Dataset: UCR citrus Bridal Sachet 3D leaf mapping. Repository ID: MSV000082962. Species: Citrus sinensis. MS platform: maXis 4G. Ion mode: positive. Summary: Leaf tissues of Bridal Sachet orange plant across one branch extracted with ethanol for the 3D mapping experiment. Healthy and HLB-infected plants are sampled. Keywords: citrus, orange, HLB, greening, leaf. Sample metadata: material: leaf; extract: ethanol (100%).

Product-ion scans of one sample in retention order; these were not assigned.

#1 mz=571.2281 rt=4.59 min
571.228, 100%; 323.176, 45%; 159.116, 29%; 569.286, 16%; 324.183, 6%; 119.086, 5%; 160.123, 5%; 527.020, 5%; 305.175, 5%; 147.051, 5%; 177.122, 5%; 389.159, 4%; 344.910, 3%; 363.222, 3%; 551.819, 3%; 363.016, 3%; 526.501, 3%; 541.540, 3%; 117.069, 3%; 286.161, 3%; 335.140, 3%; 129.016, 3%; 145.026, 3%; 187.117, 3%; 275.036, 3%; 395.479, 3%; 515.176, 3%; 547.062, 3%; 270.936, 3%; 306.170, 3%; 444.776, 3%; 517.190, 3%; 184.077, 2%; 476.452, 2%; 569.368, 2%; 342.852, 2%

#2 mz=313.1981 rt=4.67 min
313.200, 100%; 259.121, 14%; 239.084, 11%; 201.086, 10%; 109.098, 10%; 203.992, 10%; 253.103, 9%; 311.218, 9%; 243.938, 9%; 237.937, 8%; 263.065, 8%; 184.027, 7%; 234.018, 7%

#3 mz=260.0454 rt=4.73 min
225.044, 100%; 224.061, 93%; 223.063, 74%; 227.040, 53%; 186.029, 52%; 260.044, 49%; 195.033, 33%; 226.046, 29%; 209.010, 25%; 196.025, 24%; 208.029, 16%; 158.018, 12%; 211.011, 12%; 228.036, 11%; 214.109, 10%; 167.026, 10%; 243.122, 10%; 225.970, 10%; 168.977, 9%; 119.000, 8%; 197.013, 8%; 160.028, 8%; 223.010, 8%; 77.020, 8%; 207.025, 8%; 150.010, 7%; 166.978, 7%; 192.976, 7%; 186.002, 6%; 229.010, 6%; 187.022, 6%; 137.097, 5%; 229.036, 5%

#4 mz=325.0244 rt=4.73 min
315.039, 100%; 317.030, 31%; 297.031, 18%; 325.024, 15%; 323.142, 12%; 299.006, 10%; 224.987, 9%; 209.017, 9%; 301.029, 7%; 280.019, 7%; 315.087, 7%; 316.042, 7%; 263.023, 7%; 158.023, 6%; 226.003, 6%; 130.985, 6%; 264.968, 5%; 303.048, 5%; 167.002, 5%; 227.041, 5%; 282.983, 5%; 296.987, 5%; 305.010, 5%; 320.016, 5%; 148.983, 5%; 270.093, 5%; 279.005, 5%; 281.009, 5%; 306.027, 5%; 242.997, 4%; 267.000, 4%; 293.869, 4%; 318.023, 4%; 288.992, 4%

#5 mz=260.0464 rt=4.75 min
225.041, 100%; 224.063, 86%; 226.041, 66%; 260.044, 53%; 195.032, 37%; 223.061, 35%; 186.029, 29%; 196.030, 26%; 227.037, 23%; 207.031, 13%; 229.012, 8%; 209.015, 8%; 130.983, 7%; 187.020, 6%; 132.963, 6%; 188.066, 6%; 191.003, 6%; 242.998, 5%; 208.036, 5%; 226.000, 5%; 158.022, 5%; 199.012, 5%; 205.007, 5%; 159.010, 5%; 179.823, 5%; 226.275, 5%; 206.993, 4%; 208.979, 4%; 222.246, 4%; 233.043, 4%; 185.011, 4%; 226.998, 4%; 210.020, 4%; 91.057, 3%; 215.971, 3%

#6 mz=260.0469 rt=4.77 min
224.063, 100%; 226.041, 74%; 225.061, 54%; 227.036, 45%; 260.050, 45%; 223.060, 41%; 225.041, 40%; 186.027, 30%; 195.033, 24%; 137.134, 20%; 228.037, 16%; 167.031, 12%; 149.013, 11%; 158.023, 10%; 224.987, 9%; 130.999, 9%; 197.030, 9%; 227.973, 8%; 243.072, 8%; 158.046, 8%; 224.033, 7%; 168.098, 7%; 207.030, 7%; 208.047, 7%; 95.088, 6%; 187.029, 6%; 211.070, 6%; 196.033, 6%; 200.026, 6%; 130.983, 5%; 229.034, 5%; 204.966, 5%; 209.001, 5%; 209.023, 5%; 149.045, 5%; 187.059, 5%

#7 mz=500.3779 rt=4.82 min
175.132, 100%; 500.372, 93%; 483.355, 69%; 117.090, 56%; 291.223, 42%; 233.171, 36%; 475.104, 32%; 427.462, 31%; 184.109, 30%; 145.018, 29%; 251.015, 27%; 292.185, 27%; 366.184, 25%; 483.414, 25%; 263.042, 24%; 265.191, 24%; 484.388, 24%; 352.159, 22%; 395.073, 21%; 428.055, 21%; 234.094, 20%; 274.052, 20%; 349.716, 20%; 395.116, 19%; 407.297, 19%; 447.158, 19%; 410.038, 18%; 484.356, 18%; 310.217, 17%; 435.026, 17%; 493.092, 17%; 350.898, 16%; 367.263, 16%; 397.110, 16%; 438.031, 16%; 174.921, 15%

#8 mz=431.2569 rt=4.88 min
149.095, 100%; 221.127, 90%; 429.248, 82%; 324.069, 79%; 203.087, 72%; 268.976, 72%; 131.000, 69%; 247.093, 69%; 101.060, 64%; 359.054, 64%; 373.115, 64%; 313.105, 59%; 342.884, 59%; 411.189, 56%; 366.162, 51%; 412.003, 51%; 390.061, 46%; 398.218, 44%; 289.980, 41%; 364.889, 41%; 399.235, 41%; 301.026, 36%; 417.040, 33%; 151.032, 31%; 247.138, 31%

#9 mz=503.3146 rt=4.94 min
503.322, 100%; 501.292, 13%; 250.228, 9%; 418.134, 7%; 317.207, 7%; 117.093, 5%; 193.065, 5%; 313.136, 5%; 281.078, 5%; 416.109, 5%; 284.132, 5%; 393.923, 5%; 407.919, 5%; 271.102, 4%; 319.158, 4%; 442.817, 4%; 179.002, 4%; 208.072, 4%; 368.188, 4%; 390.015, 4%; 399.246, 4%; 472.236, 4%; 390.053, 4%; 483.354, 3%; 329.949, 3%; 406.977, 3%; 474.981, 3%; 249.101, 3%; 501.373, 3%; 501.242, 2%

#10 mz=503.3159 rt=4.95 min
503.321, 100%; 501.306, 14%; 117.088, 10%; 338.225, 7%; 459.178, 7%; 306.910, 6%; 175.137, 6%; 233.172, 5%; 290.980, 5%; 247.160, 4%; 277.940, 4%; 392.098, 4%; 311.932, 4%; 393.966, 4%; 173.115, 4%; 381.946, 4%; 241.078, 4%; 287.028, 4%; 484.335, 4%; 297.030, 3%; 452.170, 3%; 499.914, 3%

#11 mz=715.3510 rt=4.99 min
715.350, 100%; 553.290, 18%; 518.927, 9%; 494.163, 8%; 398.154, 7%; 474.656, 6%; 321.048, 6%; 712.351, 6%; 135.046, 6%; 323.136, 6%; 447.277, 6%; 313.127, 6%; 331.091, 6%; 620.965, 6%; 557.066, 5%; 713.339, 5%; 369.385, 5%; 712.832, 5%; 292.106, 5%; 442.266, 5%; 537.269, 5%; 686.209, 5%; 452.145, 5%; 547.399, 5%; 625.652, 5%; 713.461, 5%; 186.048, 4%; 316.961, 4%; 198.097, 4%; 232.953, 4%; 260.927, 4%; 288.967, 4%; 403.023, 4%; 713.216, 4%; 417.825, 4%; 660.024, 4%

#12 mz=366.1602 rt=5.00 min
357.155, 100%; 349.243, 22%; 357.652, 20%; 366.158, 20%; 277.215, 19%; 349.857, 18%; 169.058, 17%; 279.045, 16%; 358.156, 13%; 130.999, 12%; 159.134, 12%; 180.978, 12%; 258.095, 12%; 273.097, 12%; 268.053, 12%; 325.025, 12%; 235.124, 11%; 359.156, 11%; 151.108, 11%; 156.038, 11%; 158.991, 11%; 203.074, 10%; 254.994, 10%; 276.243, 10%; 312.947, 10%; 107.086, 10%; 119.084, 10%; 135.116, 10%; 307.197, 10%; 324.127, 10%; 321.041, 10%; 351.253, 10%; 269.142, 9%; 358.659, 9%; 105.071, 8%; 231.205, 8%

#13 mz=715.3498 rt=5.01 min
715.350, 100%; 259.089, 16%; 553.294, 15%; 171.112, 13%; 255.096, 13%; 556.979, 12%; 360.186, 11%; 551.581, 11%; 643.824, 11%; 521.209, 10%; 391.250, 10%; 444.984, 10%; 577.280, 10%; 227.086, 9%; 385.189, 9%; 629.261, 9%; 172.127, 9%; 365.095, 9%; 415.197, 9%; 624.503, 9%; 658.368, 9%; 253.193, 8%; 313.137, 8%; 347.171, 8%; 623.767, 8%; 713.335, 8%; 313.087, 8%; 401.171, 8%; 552.874, 8%; 201.036, 8%; 251.081, 8%; 281.173, 8%; 353.253, 8%; 416.313, 8%; 476.986, 8%; 500.809, 8%

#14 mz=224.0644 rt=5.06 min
209.009, 100%; 207.037, 84%; 177.054, 73%; 149.022, 60%; 190.997, 52%; 188.084, 34%; 207.137, 34%; 160.954, 27%; 178.072, 25%; 161.944, 24%; 183.136, 24%; 95.080, 23%; 151.021, 23%; 209.993, 22%; 95.052, 21%; 178.962, 20%; 165.125, 19%; 196.975, 19%; 150.013, 18%; 147.114, 17%; 155.015, 17%; 210.986, 17%; 93.072, 17%; 125.964, 17%; 151.080, 17%; 179.961, 15%; 192.997, 15%; 208.142, 15%; 224.068, 15%; 179.143, 13%; 200.961, 13%; 211.008, 13%; 121.028, 12%

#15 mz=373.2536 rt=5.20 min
373.255, 100%; 345.062, 20%; 325.028, 8%; 327.087, 5%; 328.054, 5%; 356.824, 5%; 143.003, 5%; 324.941, 5%; 327.037, 5%; 221.951, 5%; 323.032, 5%; 347.061, 4%; 208.055, 4%; 210.086, 4%; 343.089, 4%; 244.980, 4%; 265.253, 4%; 346.056, 4%; 355.071, 4%; 357.420, 3%; 188.042, 3%; 317.067, 3%; 279.011, 3%; 315.032, 3%

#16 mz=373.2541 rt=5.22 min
373.254, 100%; 345.062, 41%; 360.085, 25%; 330.017, 8%; 294.080, 7%; 186.937, 6%; 351.982, 6%; 343.062, 6%; 371.187, 5%; 330.058, 5%; 183.026, 5%; 197.005, 5%; 342.813, 5%; 312.026, 5%; 169.011, 5%; 281.039, 5%; 240.074, 4%; 346.058, 4%; 287.938, 4%; 317.058, 4%; 327.046, 4%; 332.942, 4%; 342.009, 4%; 370.118, 3%; 302.039, 3%; 200.087, 3%

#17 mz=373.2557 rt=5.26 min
373.257, 100%; 345.059, 18%; 327.048, 12%; 360.084, 10%; 371.235, 8%; 328.054, 6%; 361.085, 4%; 346.065, 3%; 192.031, 3%; 302.033, 3%; 317.045, 3%; 274.043, 3%; 327.015, 3%; 197.004, 3%; 312.116, 3%; 217.054, 2%; 284.995, 2%; 225.034, 2%; 149.009, 2%; 303.020, 2%; 286.040, 2%; 341.097, 2%; 346.939, 2%; 371.202, 2%; 169.021, 2%; 181.013, 2%; 215.005, 2%; 271.051, 2%; 325.065, 2%; 218.063, 1%; 274.257, 1%; 296.067, 1%; 312.030, 1%; 345.261, 1%

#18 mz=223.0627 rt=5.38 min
223.060, 100%; 210.018, 40%; 210.072, 40%; 192.005, 32%; 209.015, 31%; 207.030, 27%; 208.040, 24%; 159.961, 23%; 191.013, 23%; 221.157, 23%; 195.020, 22%; 201.009, 17%; 168.041, 16%

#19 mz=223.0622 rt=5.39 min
223.065, 100%; 188.991, 36%; 149.016, 24%; 208.027, 24%; 209.998, 23%; 195.114, 19%; 143.936, 19%; 182.945, 17%; 210.021, 17%; 209.013, 15%; 152.939, 13%; 154.931, 12%; 200.990, 12%

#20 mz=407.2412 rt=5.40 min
407.239, 100%; 405.222, 12%; 405.273, 12%; 405.141, 7%; 386.424, 7%; 89.060, 6%; 307.096, 6%; 292.999, 6%; 333.082, 6%; 390.043, 5%; 302.946, 5%; 338.934, 5%; 117.091, 5%; 354.959, 5%; 373.904, 5%; 274.996, 4%; 404.983, 4%; 95.046, 4%; 280.889, 4%; 324.915, 4%; 233.171, 3%; 274.139, 3%; 303.050, 3%; 315.062, 3%; 366.845, 3%; 145.048, 3%; 246.942, 3%; 341.233, 3%; 388.159, 3%; 405.113, 3%; 369.218, 3%

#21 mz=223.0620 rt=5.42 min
223.065, 100%; 200.104, 28%; 209.017, 24%; 191.964, 22%; 149.033, 21%; 187.960, 19%; 210.006, 18%; 216.969, 18%; 167.016, 15%; 168.018, 11%; 190.988, 9%; 194.991, 9%

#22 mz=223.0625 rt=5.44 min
223.064, 100%; 207.032, 42%; 149.006, 33%; 209.012, 33%; 155.971, 30%; 163.041, 28%; 191.003, 28%; 182.952, 22%; 188.951, 20%; 198.998, 20%

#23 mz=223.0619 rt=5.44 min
223.061, 100%; 209.010, 76%; 215.025, 28%; 204.995, 23%; 214.996, 21%; 152.009, 18%; 208.026, 18%; 221.152, 18%; 185.181, 15%; 182.944, 14%

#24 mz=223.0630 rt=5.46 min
223.063, 100%; 166.962, 27%; 203.000, 26%; 141.953, 25%; 199.039, 19%; 208.992, 17%; 89.058, 16%; 101.056, 14%; 176.978, 14%; 188.972, 12%; 201.981, 12%; 180.955, 11%

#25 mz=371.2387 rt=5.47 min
371.236, 100%; 278.205, 13%; 149.057, 13%; 329.088, 11%; 332.836, 9%; 343.039, 9%; 233.978, 8%; 268.975, 7%; 315.087, 7%; 341.099, 7%; 314.076, 6%; 330.956, 6%; 344.244, 6%; 301.123, 6%

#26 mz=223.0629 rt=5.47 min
207.030, 100%; 159.964, 84%; 210.009, 82%; 93.070, 66%; 196.983, 61%; 189.081, 58%; 215.020, 58%; 208.032, 50%; 157.011, 45%; 208.992, 42%; 84.961, 37%

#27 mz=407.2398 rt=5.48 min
407.239, 100%; 239.113, 11%; 224.992, 8%; 333.054, 8%; 398.705, 7%; 322.172, 7%; 272.943, 6%; 275.099, 6%; 361.943, 6%; 365.989, 6%; 263.085, 5%; 368.982, 5%; 405.183, 5%; 297.165, 5%; 108.054, 5%; 389.186, 5%; 109.066, 4%; 268.945, 4%; 303.138, 4%; 317.023, 4%; 342.240, 4%; 405.268, 4%; 315.034, 4%; 382.037, 3%

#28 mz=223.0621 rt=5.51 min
223.064, 100%; 209.010, 31%; 91.060, 18%; 185.022, 16%; 199.025, 16%; 196.976, 13%; 207.023, 13%; 191.997, 7%

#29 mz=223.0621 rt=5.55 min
223.062, 100%; 199.044, 17%; 204.993, 17%; 207.023, 17%; 151.102, 15%; 159.967, 15%; 208.025, 14%; 167.021, 13%; 191.001, 12%; 164.080, 11%; 209.004, 11%; 210.008, 8%; 217.078, 8%

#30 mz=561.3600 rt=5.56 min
561.362, 100%; 227.128, 13%; 129.103, 11%; 177.121, 11%; 245.972, 11%; 399.652, 10%; 481.110, 10%; 220.908, 9%; 364.873, 9%; 201.240, 8%; 559.337, 8%; 133.086, 8%; 211.087, 8%; 351.169, 8%; 332.927, 7%; 205.030, 7%; 397.282, 7%; 546.251, 7%; 287.122, 7%; 427.084, 7%; 467.407, 7%; 557.709, 7%; 264.102, 6%; 374.996, 6%; 558.421, 6%; 233.151, 6%; 406.912, 6%; 517.855, 6%; 535.037, 6%; 360.809, 5%; 428.819, 5%; 521.165, 5%; 433.069, 5%; 522.791, 5%; 365.152, 5%; 559.579, 5%
